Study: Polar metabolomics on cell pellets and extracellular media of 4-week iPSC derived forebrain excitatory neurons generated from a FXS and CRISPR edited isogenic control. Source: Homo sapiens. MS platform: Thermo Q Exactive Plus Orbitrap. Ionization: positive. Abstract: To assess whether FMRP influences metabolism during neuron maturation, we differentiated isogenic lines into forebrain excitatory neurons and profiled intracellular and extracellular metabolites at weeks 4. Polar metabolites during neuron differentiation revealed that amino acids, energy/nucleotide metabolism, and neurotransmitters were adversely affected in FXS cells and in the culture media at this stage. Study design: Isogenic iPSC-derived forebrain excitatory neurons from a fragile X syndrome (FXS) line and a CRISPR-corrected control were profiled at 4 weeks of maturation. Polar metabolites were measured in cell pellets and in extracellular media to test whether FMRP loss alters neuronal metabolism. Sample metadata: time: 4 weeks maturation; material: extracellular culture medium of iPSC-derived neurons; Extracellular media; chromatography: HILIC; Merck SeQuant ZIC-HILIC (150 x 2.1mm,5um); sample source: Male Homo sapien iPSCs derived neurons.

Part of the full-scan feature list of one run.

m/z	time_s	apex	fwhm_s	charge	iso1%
218.102	292	5.9e5	51	-	-
104.062	292	3.1e5	16	-	-
170.092	292	3.0e5	74	-	-
224.112	292	2.9e5	27	-	-
268.133	292	2.8e5	10	-	-
125.108	292	2.5e5	161	-	-
97.041	292	2.4e5	38	-	-
404.218	292	2.3e5	11	-	-
470.142	292	2.1e5	10	-	-
214.091	294	8.3e5	47	-	-
179.093	294	6.3e5	199	-	-
165.078	294	4.9e5	21	-	-
101.035	294	3.2e5	290	-	-
178.098	294	3.0e5	8	-	-
75.056	294	2.7e5	25	-	-
150.066	294	2.5e5	23	-	-
109.076	295	5.2e5	10	-	-
244.063	296	3.1e5	20	-	-
182.081	296	3.0e5	18	-	-
194.118	298	3.3e5	40	-	-
188.093	299	1.7e5	27	-	-
235.080	299	1.5e5	21	-	-
193.109	301	3.1e5	30	-	-
172.133	301	2.8e5	28	-	-
131.163	301	2.1e5	24	-	-
160.025	301	2.1e5	17	-	-
155.093	301	2.1e5	30	-	-
99.075	301	2.0e5	26	-	-
388.198	301	1.5e5	8	-	-
183.088	301	1.5e5	11	-	-
199.108	301	1.4e5	26	-	-
169.134	301	1.1e5	24	-	-
253.122	302	7.2e5	14	-	-
138.043	302	7.0e5	16	-	-
153.077	302	3.6e5	17	-	-
178.072	302	3.6e5	16	-	-
168.113	302	3.0e5	27	-	-
125.108	302	2.3e5	27	-	-
202.108	302	2.2e5	31	-	-
207.124	302	1.5e5	21	-	-
